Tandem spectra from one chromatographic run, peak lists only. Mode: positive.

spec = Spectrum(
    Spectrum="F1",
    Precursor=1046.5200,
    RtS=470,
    mz_array=np.array([1046.5183, 1044.4711, 918.4801, 849.4229, 827.4346, 653.3610, 584.3196, 540.2920, 539.2975, 512.2876, 440.2519, 344.1783, 245.1139, 229.1525]),
    intensity_array=np.array([999, 12, 16, 17, 12, 16, 15, 17, 13, 11, 20, 16, 34, 17])
)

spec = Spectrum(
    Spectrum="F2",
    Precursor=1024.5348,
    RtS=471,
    mz_array=np.array([780.4285, 653.3704, 652.3707, 583.3238, 540.2891, 539.2861, 511.2911, 393.2186, 392.2159, 373.1713, 355.1622, 314.1845, 295.1635, 245.1131]),
    intensity_array=np.array([217, 294, 564, 523, 319, 999, 428, 190, 738, 253, 247, 231, 850, 566])
)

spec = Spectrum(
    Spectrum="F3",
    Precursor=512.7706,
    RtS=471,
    mz_array=np.array([472.2920, 455.2630, 392.2168, 358.2135, 342.1828, 314.1826, 295.1630, 283.1267, 266.1330, 246.1282, 245.1145, 217.1314, 170.1159, 120.0803]),
    intensity_array=np.array([120, 250, 217, 188, 240, 124, 435, 164, 124, 214, 999, 299, 181, 167])
)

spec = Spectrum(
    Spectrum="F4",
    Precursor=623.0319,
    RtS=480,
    mz_array=np.array([623.0294, 558.0134, 541.0087, 540.0045, 477.9860, 475.9909, 455.9894, 415.9713, 413.9767, 395.9622, 393.9691, 351.9582, 331.9502, 289.9425]),
    intensity_array=np.array([988, 342, 122, 999, 419, 260, 162, 139, 197, 95, 206, 98, 165, 73])
)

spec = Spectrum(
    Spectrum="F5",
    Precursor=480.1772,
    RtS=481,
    mz_array=np.array([480.1752, 368.0995, 367.0929, 350.1709, 321.1025, 317.2094, 270.0406, 251.1340, 235.1056, 207.1187, 203.0713, 138.0523, 130.0576, 120.0761]),
    intensity_array=np.array([503, 181, 999, 60, 60, 56, 194, 137, 101, 60, 55, 65, 89, 54])
)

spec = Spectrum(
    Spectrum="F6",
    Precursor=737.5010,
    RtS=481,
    mz_array=np.array([737.5033, 735.4864, 735.3992, 735.3207, 316.1894, 245.1155, 229.1572, 212.1047, 211.1454, 203.1018, 183.1490, 167.0762, 120.0812, 116.0697]),
    intensity_array=np.array([999, 39, 40, 41, 40, 43, 135, 50, 72, 41, 37, 39, 49, 58])
)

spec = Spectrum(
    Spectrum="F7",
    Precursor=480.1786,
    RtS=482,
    mz_array=np.array([480.1781, 368.0992, 367.0908, 330.1925, 272.1602, 270.0394, 269.0861, 237.0427, 215.0788, 209.0537, 207.1111, 198.0835, 187.0340, 138.0555]),
    intensity_array=np.array([440, 304, 999, 80, 83, 302, 71, 81, 92, 86, 89, 80, 83, 86])
)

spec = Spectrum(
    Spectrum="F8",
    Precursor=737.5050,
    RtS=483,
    mz_array=np.array([737.5058, 735.4892, 735.3480, 429.2246, 422.2355, 316.1815, 244.1342, 230.1614, 229.1533, 213.1192, 212.1031, 195.0736, 183.1527, 147.0688]),
    intensity_array=np.array([999, 112, 106, 109, 118, 174, 232, 167, 324, 98, 239, 114, 161, 109])
)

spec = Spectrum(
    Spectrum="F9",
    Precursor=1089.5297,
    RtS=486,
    mz_array=np.array([715.3519, 714.3430, 602.2626, 601.2581, 573.2637, 489.2617, 455.1929, 454.1906, 377.1863, 376.1883, 261.1207, 245.1106, 233.1293, 211.1394]),
    intensity_array=np.array([235, 388, 240, 778, 138, 116, 122, 441, 176, 999, 580, 133, 181, 140])
)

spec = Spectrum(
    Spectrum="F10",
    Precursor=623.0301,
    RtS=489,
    mz_array=np.array([623.0323, 558.0150, 541.0027, 540.0063, 478.9870, 477.9890, 475.9929, 455.9842, 415.9697, 413.9768, 393.9718, 331.9514, 289.9390, 186.1236]),
    intensity_array=np.array([999, 279, 110, 998, 108, 451, 250, 207, 103, 127, 233, 118, 107, 93])
)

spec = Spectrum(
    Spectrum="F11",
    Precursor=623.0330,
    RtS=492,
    mz_array=np.array([623.0309, 558.0144, 541.0119, 540.0066, 477.9883, 475.9941, 455.9832, 415.9732, 413.9732, 393.9702, 331.9516, 289.9415, 229.1526, 186.1229]),
    intensity_array=np.array([939, 301, 97, 999, 382, 207, 202, 123, 212, 236, 130, 97, 76, 91])
)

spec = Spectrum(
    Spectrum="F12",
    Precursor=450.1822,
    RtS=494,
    mz_array=np.array([322.1290, 321.1212, 303.1115, 276.1231, 275.1171, 259.1222, 258.1071, 257.1065, 247.1147, 246.1123, 245.1059, 232.0983, 131.0714, 130.0641]),
    intensity_array=np.array([211, 999, 105, 63, 222, 85, 61, 184, 70, 183, 586, 55, 65, 720])
)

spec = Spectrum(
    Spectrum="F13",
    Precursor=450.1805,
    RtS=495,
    mz_array=np.array([322.1237, 321.1206, 303.1127, 285.1000, 276.1227, 275.1161, 258.1118, 257.1063, 246.1107, 245.1067, 232.0987, 158.0588, 131.0658, 130.0635]),
    intensity_array=np.array([215, 999, 90, 58, 56, 267, 60, 269, 105, 606, 103, 56, 118, 735])
)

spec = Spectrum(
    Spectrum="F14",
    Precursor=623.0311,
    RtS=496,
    mz_array=np.array([623.0294, 558.0175, 541.0070, 540.0073, 477.9918, 475.9921, 455.9878, 415.9745, 413.9760, 393.9707, 331.9557, 311.9471, 289.9417, 245.9373]),
    intensity_array=np.array([836, 291, 120, 999, 299, 205, 169, 125, 151, 313, 107, 68, 78, 70])
)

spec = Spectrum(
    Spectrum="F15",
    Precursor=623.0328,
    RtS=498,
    mz_array=np.array([623.0322, 558.0173, 541.0061, 540.0060, 477.9891, 475.9910, 455.9881, 415.9716, 413.9752, 393.9713, 351.9586, 331.9494, 229.1524, 186.1237]),
    intensity_array=np.array([946, 393, 92, 999, 503, 233, 271, 146, 153, 189, 83, 122, 78, 81])
)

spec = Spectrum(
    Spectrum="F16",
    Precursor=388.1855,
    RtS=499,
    mz_array=np.array([231.1224, 230.0979, 229.0936, 188.0692, 185.0754, 184.0742, 183.0926, 183.0754, 165.0559, 161.0930, 156.0761, 146.0575, 130.0630, 120.0831]),
    intensity_array=np.array([63, 60, 343, 78, 122, 999, 229, 83, 69, 57, 86, 90, 271, 90])
)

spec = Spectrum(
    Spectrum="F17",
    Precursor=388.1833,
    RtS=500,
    mz_array=np.array([240.0611, 230.0998, 229.0961, 212.0703, 194.0603, 188.0712, 187.0881, 185.0792, 184.0750, 183.0896, 156.0829, 146.0609, 130.0629, 118.0651]),
    intensity_array=np.array([62, 64, 702, 92, 77, 81, 62, 164, 999, 316, 107, 103, 255, 59])
)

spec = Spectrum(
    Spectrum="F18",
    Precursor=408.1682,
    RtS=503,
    mz_array=np.array([377.1505, 376.1440, 301.1270, 300.1234, 299.1180, 270.1091, 269.1076, 258.1069, 257.1070, 256.0958, 171.0176, 170.0567, 155.0178, 120.0437]),
    intensity_array=np.array([213, 505, 191, 999, 953, 165, 509, 231, 790, 175, 71, 212, 90, 333])
)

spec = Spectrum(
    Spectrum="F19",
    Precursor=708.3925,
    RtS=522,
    mz_array=np.array([706.3309, 452.2890, 451.2964, 366.2031, 338.2063, 269.1453, 246.1322, 245.1295, 244.1284, 241.1538, 229.1519, 227.1027, 147.0742, 130.0459]),
    intensity_array=np.array([67, 67, 169, 124, 102, 62, 65, 102, 999, 168, 93, 90, 111, 59])
)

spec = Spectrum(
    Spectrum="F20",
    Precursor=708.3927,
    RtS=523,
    mz_array=np.array([706.3405, 575.2053, 465.2663, 451.2969, 367.2046, 366.2061, 338.2026, 270.1588, 245.1333, 244.1275, 241.1546, 227.1037, 173.0919, 147.0753]),
    intensity_array=np.array([47, 37, 48, 106, 47, 119, 46, 38, 135, 999, 73, 49, 56, 134])
)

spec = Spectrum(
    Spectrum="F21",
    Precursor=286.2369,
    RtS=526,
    mz_array=np.array([237.0916, 223.1521, 173.0116, 172.9883, 172.0144, 171.0143, 157.0014, 155.0161, 152.9987, 132.1002, 121.0141, 116.0671, 110.0633, 95.0859]),
    intensity_array=np.array([109, 223, 145, 72, 103, 999, 80, 213, 60, 94, 82, 92, 67, 71])
)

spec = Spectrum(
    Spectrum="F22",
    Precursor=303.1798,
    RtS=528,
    mz_array=np.array([237.0956, 230.0782, 221.1003, 219.0897, 207.1111, 203.0895, 199.1117, 172.9916, 172.0143, 171.0127, 156.9950, 155.0150, 146.0292, 137.0078]),
    intensity_array=np.array([72, 93, 125, 52, 77, 52, 62, 59, 146, 999, 63, 281, 62, 71])
)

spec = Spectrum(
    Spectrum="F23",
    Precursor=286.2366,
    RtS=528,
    mz_array=np.array([237.0915, 178.1316, 173.1252, 172.9935, 172.0140, 171.0122, 156.0198, 155.0165, 153.0040, 137.0087, 132.0986, 121.0125, 116.0667, 110.0728]),
    intensity_array=np.array([50, 87, 45, 58, 121, 999, 41, 270, 182, 52, 122, 77, 76, 118])
)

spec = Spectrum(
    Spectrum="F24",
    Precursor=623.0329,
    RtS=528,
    mz_array=np.array([623.0331, 558.0159, 541.0118, 540.0060, 477.9863, 475.9914, 455.9876, 415.9739, 413.9745, 393.9709, 353.9517, 351.9595, 331.9533, 291.9396]),
    intensity_array=np.array([986, 266, 98, 999, 437, 201, 177, 122, 104, 261, 61, 84, 100, 59])
)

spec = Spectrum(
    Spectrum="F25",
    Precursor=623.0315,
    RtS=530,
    mz_array=np.array([623.0342, 559.0162, 558.0161, 541.0051, 540.0051, 478.9953, 477.9862, 475.9935, 455.9866, 415.9731, 413.9716, 393.9695, 331.9554, 229.1515]),
    intensity_array=np.array([938, 78, 372, 105, 999, 84, 468, 206, 231, 142, 169, 247, 119, 91])
)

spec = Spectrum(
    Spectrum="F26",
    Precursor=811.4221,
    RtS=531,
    mz_array=np.array([666.3674, 597.2881, 451.2197, 440.2430, 410.2473, 409.2439, 398.1513, 338.2181, 258.1036, 229.1540, 229.1177, 227.0774, 215.1393, 213.1272]),
    intensity_array=np.array([92, 87, 105, 83, 250, 999, 92, 105, 131, 227, 102, 77, 229, 151])
)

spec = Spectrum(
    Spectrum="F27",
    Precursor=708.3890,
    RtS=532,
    mz_array=np.array([706.3399, 705.3433, 465.2744, 367.2037, 366.1986, 269.1513, 260.1204, 245.1353, 244.1283, 242.1510, 241.1541, 227.1000, 178.9423, 147.0764]),
    intensity_array=np.array([63, 196, 43, 44, 55, 75, 46, 93, 999, 59, 67, 93, 54, 206])
)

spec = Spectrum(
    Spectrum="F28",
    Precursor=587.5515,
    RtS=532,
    mz_array=np.array([587.5504, 527.2828, 451.1709, 417.7547, 355.1673, 315.0945, 312.1877, 312.1591, 275.1140, 215.1358, 214.1672, 213.1078, 211.1427, 183.1543]),
    intensity_array=np.array([999, 69, 65, 62, 84, 56, 87, 81, 64, 59, 84, 64, 66, 55])
)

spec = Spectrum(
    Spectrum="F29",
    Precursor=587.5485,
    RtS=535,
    mz_array=np.array([587.5511, 585.2960, 429.1482, 411.2196, 290.1061, 253.1277, 244.1277, 237.1279, 201.0565, 197.1319, 185.0801, 184.0740, 183.1487, 146.0953]),
    intensity_array=np.array([999, 82, 74, 72, 118, 71, 140, 92, 92, 77, 107, 96, 101, 74])
)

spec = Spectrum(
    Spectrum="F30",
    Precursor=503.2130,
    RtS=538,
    mz_array=np.array([485.3122, 461.2955, 271.0726, 230.1008, 229.1586, 229.0959, 211.0808, 188.0696, 185.0753, 184.0749, 183.0905, 178.9461, 170.0599, 130.0629]),
    intensity_array=np.array([80, 55, 46, 117, 62, 999, 48, 117, 114, 818, 168, 128, 71, 165])
)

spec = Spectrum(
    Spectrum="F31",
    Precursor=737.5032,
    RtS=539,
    mz_array=np.array([737.5032, 735.3208, 438.1960, 418.1413, 415.1943, 270.1686, 263.1376, 244.1306, 229.1483, 229.1048, 214.0425, 183.1508, 178.9426, 139.0799]),
    intensity_array=np.array([999, 52, 43, 35, 40, 39, 52, 43, 95, 44, 35, 56, 62, 34])
)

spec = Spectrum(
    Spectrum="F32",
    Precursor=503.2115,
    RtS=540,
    mz_array=np.array([461.2669, 255.1488, 230.0991, 229.0970, 199.1051, 188.0682, 185.0737, 184.0764, 183.0883, 155.0763, 146.0568, 136.0802, 136.0571, 130.0644]),
    intensity_array=np.array([53, 56, 168, 999, 54, 46, 57, 546, 149, 44, 58, 63, 48, 71])
)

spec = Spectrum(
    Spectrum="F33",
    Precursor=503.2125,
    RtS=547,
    mz_array=np.array([257.0929, 247.1272, 230.0984, 229.0970, 199.1079, 188.0670, 185.0784, 184.0741, 183.0903, 130.0631]),
    intensity_array=np.array([74, 39, 164, 999, 67, 39, 89, 529, 238, 79])
)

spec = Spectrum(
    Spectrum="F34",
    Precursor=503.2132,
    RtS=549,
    mz_array=np.array([283.1451, 231.1115, 230.0997, 229.0959, 199.1056, 188.0686, 185.0789, 184.0743, 183.0916, 156.0836, 130.0636]),
    intensity_array=np.array([38, 34, 112, 999, 43, 115, 62, 670, 143, 47, 66])
)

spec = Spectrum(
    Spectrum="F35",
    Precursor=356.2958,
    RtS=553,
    mz_array=np.array([316.2764, 315.2711, 253.1436, 241.1019, 213.0980, 175.1087, 162.0331, 156.0116, 149.0599, 147.0822, 141.0558, 133.0687, 119.0498, 117.0371]),
    intensity_array=np.array([295, 330, 466, 362, 904, 303, 350, 303, 653, 506, 287, 900, 999, 330])
)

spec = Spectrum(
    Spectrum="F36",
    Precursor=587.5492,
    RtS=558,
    mz_array=np.array([587.5479, 427.2056, 372.1212, 349.0977, 327.1014, 305.2426, 279.0784, 251.1368, 244.1320, 231.1154, 184.0725, 183.1472, 166.0514, 147.0711]),
    intensity_array=np.array([999, 45, 42, 45, 38, 44, 34, 52, 37, 37, 45, 85, 39, 62])
)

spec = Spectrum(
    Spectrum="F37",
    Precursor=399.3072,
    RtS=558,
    mz_array=np.array([399.3091, 397.2959, 336.2275, 314.0840, 312.2105, 311.2917, 291.1740, 239.1455, 234.1095, 215.1403, 177.1245, 169.0592, 168.1109, 107.0873]),
    intensity_array=np.array([999, 55, 158, 34, 37, 34, 85, 36, 42, 36, 35, 34, 39, 36])
)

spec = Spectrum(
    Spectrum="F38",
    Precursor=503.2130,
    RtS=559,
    mz_array=np.array([293.1263, 283.1420, 257.0919, 230.0988, 229.0962, 199.1063, 188.0707, 185.0785, 184.0749, 183.0894, 130.0633]),
    intensity_array=np.array([31, 31, 65, 149, 999, 38, 65, 66, 517, 123, 72])
)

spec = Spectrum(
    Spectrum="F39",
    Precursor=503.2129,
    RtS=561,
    mz_array=np.array([328.1659, 257.0948, 255.1486, 230.0990, 229.0965, 199.1071, 188.0689, 185.0748, 184.0749, 183.0898, 159.0921, 130.0634]),
    intensity_array=np.array([44, 60, 45, 149, 999, 51, 89, 81, 544, 173, 49, 84])
)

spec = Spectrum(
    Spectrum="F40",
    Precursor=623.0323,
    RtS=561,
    mz_array=np.array([623.0326, 558.0165, 541.0090, 540.0066, 477.9892, 475.9916, 455.9870, 415.9748, 413.9792, 393.9699, 351.9583, 331.9528, 289.9435, 287.9469]),
    intensity_array=np.array([994, 278, 114, 999, 428, 188, 136, 106, 85, 153, 63, 111, 85, 64])
)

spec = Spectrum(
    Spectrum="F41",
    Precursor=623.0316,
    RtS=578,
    mz_array=np.array([623.0330, 620.4415, 619.4399, 558.0200, 540.0070, 477.9875, 475.9923, 455.9869, 415.9710, 413.9784, 393.9703, 351.9581, 331.9526, 289.9404]),
    intensity_array=np.array([999, 193, 153, 339, 906, 339, 214, 182, 123, 137, 287, 67, 97, 95])
)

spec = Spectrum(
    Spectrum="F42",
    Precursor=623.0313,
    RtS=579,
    mz_array=np.array([623.0313, 620.4435, 619.4414, 558.0163, 541.0117, 540.0060, 477.9863, 475.9927, 455.9857, 415.9740, 413.9761, 393.9687, 351.9616, 331.9543]),
    intensity_array=np.array([999, 151, 114, 280, 102, 836, 402, 196, 183, 119, 142, 220, 83, 126])
)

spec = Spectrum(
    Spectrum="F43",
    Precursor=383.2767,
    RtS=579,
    mz_array=np.array([383.2765, 381.2837, 337.2290, 336.2245, 291.1679, 279.1723, 269.1158, 235.1080, 234.1117, 225.1559, 206.1175, 183.1097, 165.0211, 126.0920]),
    intensity_array=np.array([999, 564, 189, 246, 482, 81, 66, 81, 201, 156, 75, 81, 65, 192])
)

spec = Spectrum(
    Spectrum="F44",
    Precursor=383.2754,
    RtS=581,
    mz_array=np.array([383.2763, 381.2851, 337.2244, 336.2243, 291.1675, 279.1690, 263.1383, 236.1331, 234.1135, 206.1138, 180.1009, 178.9434, 170.0579, 126.0895]),
    intensity_array=np.array([999, 764, 88, 764, 556, 99, 96, 91, 337, 123, 153, 97, 91, 232])
)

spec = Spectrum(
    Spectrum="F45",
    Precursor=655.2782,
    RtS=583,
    mz_array=np.array([655.2750, 653.3324, 653.2603, 541.1865, 428.1172, 325.1631, 301.1403, 244.1278, 197.1291, 187.1115, 185.1623, 178.9453, 169.1360, 98.0594]),
    intensity_array=np.array([999, 61, 64, 31, 31, 31, 43, 216, 46, 36, 48, 57, 37, 35])
)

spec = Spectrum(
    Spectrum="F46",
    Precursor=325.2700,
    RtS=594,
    mz_array=np.array([325.2677, 323.1952, 295.1978, 282.1703, 279.1304, 278.1627, 209.1282, 205.0973, 199.0979, 185.0693, 168.9987, 130.0665, 126.0655, 103.0406]),
    intensity_array=np.array([999, 101, 68, 42, 38, 62, 33, 50, 45, 52, 36, 53, 32, 35])
)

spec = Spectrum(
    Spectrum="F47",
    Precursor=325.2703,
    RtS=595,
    mz_array=np.array([325.2686, 323.1975, 295.2018, 240.1368, 236.1343, 213.0677, 212.1460, 209.1216, 193.1311, 193.0857, 187.1082, 185.0639, 108.0740, 105.0704]),
    intensity_array=np.array([999, 44, 90, 58, 53, 45, 39, 57, 44, 44, 50, 120, 40, 36])
)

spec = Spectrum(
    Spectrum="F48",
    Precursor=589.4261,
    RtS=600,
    mz_array=np.array([589.4282, 587.5482, 587.4634, 474.1676, 387.1506, 361.2130, 310.3075, 291.1003, 232.0541, 191.0345, 178.9478, 127.1178]),
    intensity_array=np.array([999, 342, 19, 20, 12, 11, 11, 11, 11, 10, 12, 11])
)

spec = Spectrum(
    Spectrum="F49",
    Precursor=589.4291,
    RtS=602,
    mz_array=np.array([589.4283, 587.5454, 587.4515, 426.1714, 424.2323, 356.0761, 237.0824, 167.0414]),
    intensity_array=np.array([999, 675, 32, 24, 23, 21, 23, 25])
)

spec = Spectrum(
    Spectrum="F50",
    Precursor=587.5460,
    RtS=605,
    mz_array=np.array([587.5496, 585.3853, 585.3411, 519.0732, 441.3002, 414.1484, 335.0115, 327.0974, 269.0961, 251.0781, 239.2449, 185.0806, 178.9460, 170.0714]),
    intensity_array=np.array([999, 32, 30, 27, 27, 48, 26, 26, 28, 26, 25, 25, 49, 29])
)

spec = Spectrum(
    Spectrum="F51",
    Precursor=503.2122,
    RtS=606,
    mz_array=np.array([501.3751, 257.0923, 255.1517, 245.1000, 230.0964, 229.0952, 211.0853, 199.1048, 188.0711, 185.0798, 184.0755, 183.0903, 159.0880, 130.0645]),
    intensity_array=np.array([676, 47, 53, 43, 147, 999, 41, 57, 132, 88, 437, 264, 41, 73])
)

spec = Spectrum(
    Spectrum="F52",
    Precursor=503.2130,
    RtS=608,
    mz_array=np.array([501.3755, 265.1346, 257.0886, 230.1024, 229.0959, 211.0867, 199.1075, 188.0688, 185.0763, 184.0749, 183.0900, 159.0893, 156.0794, 130.0631]),
    intensity_array=np.array([410, 36, 87, 128, 999, 41, 51, 116, 97, 593, 292, 52, 69, 75])
)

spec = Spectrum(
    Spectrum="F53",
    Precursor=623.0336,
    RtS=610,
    mz_array=np.array([623.0331, 558.0148, 541.0050, 540.0066, 477.9886, 475.9934, 457.9796, 455.9874, 415.9709, 413.9768, 393.9706, 351.9566, 311.9461, 289.9438]),
    intensity_array=np.array([999, 351, 124, 971, 377, 338, 89, 276, 132, 162, 244, 82, 82, 120])
)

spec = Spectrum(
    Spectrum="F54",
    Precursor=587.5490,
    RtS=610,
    mz_array=np.array([587.5481, 528.1945, 413.1878, 402.1105, 397.0018, 297.1160, 280.1544, 217.1353, 211.1460, 184.0743, 183.1488, 178.9468, 156.9603, 126.0919]),
    intensity_array=np.array([999, 36, 39, 37, 33, 32, 32, 39, 36, 34, 37, 49, 46, 34])
)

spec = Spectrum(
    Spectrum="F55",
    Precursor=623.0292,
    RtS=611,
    mz_array=np.array([623.0300, 558.0173, 541.0109, 540.0051, 477.9881, 475.9923, 457.9846, 455.9880, 415.9742, 413.9764, 393.9703, 351.9572, 331.9516, 289.9414]),
    intensity_array=np.array([810, 268, 90, 999, 335, 253, 81, 228, 111, 161, 214, 75, 122, 66])
)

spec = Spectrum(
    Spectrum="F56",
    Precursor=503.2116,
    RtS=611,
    mz_array=np.array([501.3740, 299.1275, 265.1313, 257.0962, 231.1079, 230.1000, 229.0973, 188.0715, 185.0774, 184.0733, 183.0893, 178.9440, 156.0771, 130.0624]),
    intensity_array=np.array([115, 52, 41, 49, 43, 181, 999, 94, 53, 603, 221, 58, 41, 82])
)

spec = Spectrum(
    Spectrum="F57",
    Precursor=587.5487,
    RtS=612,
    mz_array=np.array([587.5502, 335.1319, 312.1476, 310.1242, 267.1102, 266.1064, 264.0945, 229.1591, 197.1257, 184.0737, 178.9406, 172.0773, 170.0612, 167.1003]),
    intensity_array=np.array([999, 35, 41, 40, 40, 45, 44, 41, 37, 52, 40, 43, 42, 37])
)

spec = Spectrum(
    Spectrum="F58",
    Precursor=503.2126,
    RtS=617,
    mz_array=np.array([501.3876, 485.3231, 293.1255, 265.1307, 255.1482, 231.1028, 230.1007, 229.0967, 199.1062, 188.0709, 185.0825, 184.0738, 183.0903, 130.0642]),
    intensity_array=np.array([93, 50, 44, 38, 42, 55, 123, 999, 74, 89, 107, 363, 194, 39])
)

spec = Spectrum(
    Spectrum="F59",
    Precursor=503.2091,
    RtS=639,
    mz_array=np.array([501.3636, 461.2708, 375.2260, 311.1376, 289.1117, 230.1016, 229.0967, 199.1063, 189.0679, 188.0706, 184.0760, 183.0911, 130.0665, 120.0777]),
    intensity_array=np.array([115, 149, 82, 95, 81, 191, 999, 135, 93, 101, 438, 288, 82, 112])
)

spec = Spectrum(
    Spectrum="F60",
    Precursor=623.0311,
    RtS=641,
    mz_array=np.array([623.0336, 558.0175, 541.0046, 540.0050, 477.9867, 475.9872, 457.9667, 455.9868, 415.9734, 413.9819, 393.9670, 351.9609, 331.9545, 289.9450]),
    intensity_array=np.array([999, 311, 113, 915, 353, 185, 72, 219, 73, 124, 220, 157, 172, 78])
)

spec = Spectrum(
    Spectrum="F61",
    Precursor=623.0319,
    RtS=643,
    mz_array=np.array([623.0310, 558.0154, 541.0078, 540.0063, 477.9878, 475.9913, 455.9854, 415.9719, 413.9752, 393.9681, 353.9540, 331.9518, 289.9420, 287.9489]),
    intensity_array=np.array([915, 229, 124, 999, 248, 184, 142, 71, 185, 152, 70, 103, 99, 66])
)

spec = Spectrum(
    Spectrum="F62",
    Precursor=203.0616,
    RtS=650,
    mz_array=np.array([203.0618, 200.1078, 188.0374, 163.0286, 161.0548, 159.0906, 128.0500, 126.0517]),
    intensity_array=np.array([999, 59, 63, 67, 61, 76, 85, 100])
)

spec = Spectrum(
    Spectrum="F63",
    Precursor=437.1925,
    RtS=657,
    mz_array=np.array([437.1901, 435.3025, 403.2670, 302.1488, 275.0468, 262.1097, 252.0870, 249.1211, 242.0434, 207.0692, 191.0611, 176.0656, 164.9935, 130.0897]),
    intensity_array=np.array([999, 120, 85, 59, 81, 58, 63, 59, 57, 59, 64, 72, 80, 58])
)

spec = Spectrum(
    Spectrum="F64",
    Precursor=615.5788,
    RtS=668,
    mz_array=np.array([615.5818, 559.5129, 557.4083, 499.1571, 457.1259, 450.1834, 404.1474, 380.1476, 362.1267, 350.1755, 312.2057, 309.0885, 287.0042, 184.9719]),
    intensity_array=np.array([999, 99, 56, 65, 42, 49, 44, 46, 51, 42, 47, 44, 47, 42])
)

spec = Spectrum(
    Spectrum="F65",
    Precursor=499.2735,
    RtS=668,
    mz_array=np.array([499.2752, 455.2285, 385.1703, 340.0522, 293.0905, 261.0736, 258.0731, 255.0567, 231.0732, 221.1128, 178.9473, 176.0635, 175.0337, 158.0596]),
    intensity_array=np.array([999, 59, 48, 52, 58, 51, 49, 51, 63, 63, 47, 49, 47, 70])
)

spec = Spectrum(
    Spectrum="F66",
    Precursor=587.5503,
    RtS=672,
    mz_array=np.array([587.5470, 472.3121, 457.1475, 438.1422, 346.0232, 278.0883, 270.0797, 253.1748, 218.0017, 210.0471, 191.0753, 178.9459, 173.0814, 139.0621]),
    intensity_array=np.array([999, 52, 62, 53, 62, 53, 52, 59, 53, 71, 61, 64, 88, 59])
)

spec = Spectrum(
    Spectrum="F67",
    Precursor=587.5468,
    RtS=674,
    mz_array=np.array([587.5540, 379.1084, 368.1328, 364.1959, 345.1412, 320.9809, 311.1394, 295.1068, 277.0699, 223.1091, 221.0840, 209.1266, 209.0894, 165.0562]),
    intensity_array=np.array([999, 43, 46, 50, 46, 41, 46, 46, 44, 40, 40, 43, 42, 54])
)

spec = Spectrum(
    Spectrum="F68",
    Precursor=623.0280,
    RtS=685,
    mz_array=np.array([623.0298, 559.0108, 558.0147, 541.0236, 540.0079, 477.9858, 475.9993, 455.9890, 415.9739, 413.9796, 395.9627, 393.9763, 353.9569, 327.0819]),
    intensity_array=np.array([999, 160, 535, 125, 658, 441, 163, 193, 152, 272, 117, 120, 122, 122])
)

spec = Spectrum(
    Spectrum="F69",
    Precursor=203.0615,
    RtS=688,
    mz_array=np.array([203.0626, 188.0384, 178.0562, 170.0823, 160.1128, 159.0874, 158.1185, 148.0869, 145.0804, 138.0506, 108.0442]),
    intensity_array=np.array([999, 235, 57, 69, 55, 77, 114, 101, 69, 76, 55])
)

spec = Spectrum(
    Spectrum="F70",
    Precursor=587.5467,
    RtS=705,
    mz_array=np.array([587.5472, 585.2842, 551.1281, 433.1161, 430.1572, 296.0653, 265.0997, 211.0318, 209.0861, 179.1863, 176.0674, 175.0374, 148.9593, 111.1149]),
    intensity_array=np.array([999, 43, 47, 48, 46, 56, 46, 49, 55, 42, 95, 125, 46, 44])
)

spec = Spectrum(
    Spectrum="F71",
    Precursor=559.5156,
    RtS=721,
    mz_array=np.array([559.5109, 445.1251, 384.1983, 357.1440, 304.0418, 297.0878, 204.0543, 190.0031, 176.0634, 176.0164, 175.9866, 175.0326, 162.0458, 155.0864]),
    intensity_array=np.array([999, 55, 62, 77, 59, 80, 54, 55, 96, 51, 51, 120, 65, 51])
)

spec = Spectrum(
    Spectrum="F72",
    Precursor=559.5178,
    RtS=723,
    mz_array=np.array([559.5172, 557.0834, 542.2136, 408.1114, 401.1234, 386.1629, 382.2187, 296.0787, 291.1318, 251.9998, 229.0513, 177.0486, 175.0329, 115.0674]),
    intensity_array=np.array([999, 44, 43, 52, 54, 71, 47, 45, 40, 42, 44, 42, 143, 44])
)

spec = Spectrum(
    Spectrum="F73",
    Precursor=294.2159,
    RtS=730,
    mz_array=np.array([294.2149, 249.1587, 248.1418, 247.1425, 221.1681, 201.1001, 193.1318, 164.1044, 151.0914, 137.0918, 137.0702, 134.0971, 126.0682, 125.0677]),
    intensity_array=np.array([437, 999, 141, 308, 247, 75, 225, 74, 90, 95, 268, 89, 80, 151])
)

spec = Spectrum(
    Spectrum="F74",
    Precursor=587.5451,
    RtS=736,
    mz_array=np.array([587.5482, 585.3815, 585.1885, 584.2670, 424.1509, 405.1298, 384.0362, 361.4426, 306.0685, 291.0235, 187.9822, 176.0647, 175.0354, 155.0779]),
    intensity_array=np.array([999, 61, 76, 61, 71, 55, 57, 62, 58, 58, 57, 93, 72, 59])
)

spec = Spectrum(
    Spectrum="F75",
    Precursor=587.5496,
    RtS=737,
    mz_array=np.array([587.5536, 585.5106, 543.1542, 475.0550, 458.1048, 437.1927, 377.1372, 361.1588, 358.1372, 343.1187, 213.0475, 204.0609, 176.0623, 175.0360]),
    intensity_array=np.array([999, 73, 61, 62, 57, 77, 73, 73, 82, 63, 57, 66, 86, 125])
)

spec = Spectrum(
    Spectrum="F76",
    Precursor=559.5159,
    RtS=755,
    mz_array=np.array([559.5131, 513.2491, 423.2319, 401.1165, 366.1278, 363.0955, 357.0277, 353.0450, 333.1082, 286.9889, 271.0833, 177.0325, 159.9590]),
    intensity_array=np.array([999, 68, 52, 60, 61, 48, 48, 50, 50, 55, 58, 47, 48])
)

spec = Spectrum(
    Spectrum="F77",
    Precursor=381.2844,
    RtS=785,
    mz_array=np.array([381.2852, 337.2301, 336.2279, 293.1844, 292.1718, 291.1696, 288.9289, 279.1654, 234.1105, 225.1594, 182.1189, 180.0986, 130.0629, 126.0901]),
    intensity_array=np.array([999, 197, 956, 169, 170, 903, 196, 261, 355, 190, 133, 155, 245, 120])
)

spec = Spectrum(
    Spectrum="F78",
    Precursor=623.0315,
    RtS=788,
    mz_array=np.array([623.0333, 558.0183, 541.0118, 540.0082, 478.9880, 477.9899, 475.9940, 457.9866, 455.9878, 415.9723, 413.9762, 393.9712, 351.9621, 331.9552]),
    intensity_array=np.array([999, 321, 118, 889, 67, 334, 203, 67, 151, 149, 113, 213, 82, 83])
)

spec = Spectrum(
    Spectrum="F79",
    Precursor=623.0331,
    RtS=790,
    mz_array=np.array([623.0324, 558.0173, 541.0131, 540.0072, 477.9886, 475.9922, 457.9847, 455.9878, 415.9731, 413.9770, 395.9676, 393.9701, 351.9560, 331.9512]),
    intensity_array=np.array([931, 316, 109, 999, 381, 182, 54, 144, 99, 160, 54, 216, 68, 78])
)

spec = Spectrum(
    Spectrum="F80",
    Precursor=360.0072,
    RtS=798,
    mz_array=np.array([338.8697, 329.1607, 319.9341, 297.9256, 296.9226, 278.9113, 269.1210, 260.9161, 250.0916, 204.9805, 203.0230, 202.0849, 197.1325, 193.1352]),
    intensity_array=np.array([65, 60, 63, 62, 999, 120, 62, 59, 61, 169, 87, 60, 63, 66])
)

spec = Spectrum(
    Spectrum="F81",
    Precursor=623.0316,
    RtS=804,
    mz_array=np.array([623.0309, 558.0187, 541.0093, 540.0063, 477.9896, 475.9941, 455.9877, 415.9744, 413.9771, 393.9691, 351.9601, 331.9543, 291.9386, 289.9427]),
    intensity_array=np.array([886, 274, 121, 999, 368, 254, 193, 140, 141, 207, 80, 118, 56, 71])
)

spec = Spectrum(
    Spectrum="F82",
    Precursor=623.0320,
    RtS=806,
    mz_array=np.array([623.0314, 558.0186, 541.0079, 540.0052, 477.9890, 475.9932, 457.9805, 455.9864, 415.9734, 413.9766, 393.9699, 351.9594, 331.9546, 289.9445]),
    intensity_array=np.array([987, 316, 128, 999, 408, 230, 49, 206, 169, 161, 284, 87, 124, 66])
)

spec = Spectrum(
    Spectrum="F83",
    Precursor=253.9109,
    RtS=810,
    mz_array=np.array([225.9548, 211.9410, 207.9453, 206.9307, 204.9373, 203.9362, 203.9126, 202.9414, 197.1282, 188.9273, 184.9269, 172.9268, 168.9326, 110.0722]),
    intensity_array=np.array([133, 47, 60, 58, 72, 86, 49, 999, 47, 51, 125, 73, 62, 73])
)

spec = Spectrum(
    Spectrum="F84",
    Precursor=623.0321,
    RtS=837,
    mz_array=np.array([623.0327, 558.0176, 541.0090, 540.0055, 477.9901, 475.9927, 457.9835, 455.9885, 415.9753, 413.9763, 393.9693, 351.9576, 331.9529, 289.9413]),
    intensity_array=np.array([982, 301, 117, 999, 352, 257, 63, 205, 152, 176, 211, 106, 125, 68])
)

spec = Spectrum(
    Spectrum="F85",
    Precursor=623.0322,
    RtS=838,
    mz_array=np.array([623.0331, 558.0170, 541.0109, 540.0062, 477.9893, 475.9937, 457.9820, 455.9872, 415.9720, 413.9764, 393.9695, 351.9608, 331.9541, 289.9426]),
    intensity_array=np.array([926, 341, 150, 999, 362, 237, 78, 209, 156, 118, 231, 84, 99, 81])
)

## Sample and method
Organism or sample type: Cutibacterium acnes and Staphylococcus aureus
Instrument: maXis
Run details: treatment: coculture; material: culture supernatant XAD16 extract; method: C18 reversed phase, ESI positive, maXis Q-TOF; medium: BHI liquid medium; strain: KPA171202 and JE2; setting: anaerobic culture
Data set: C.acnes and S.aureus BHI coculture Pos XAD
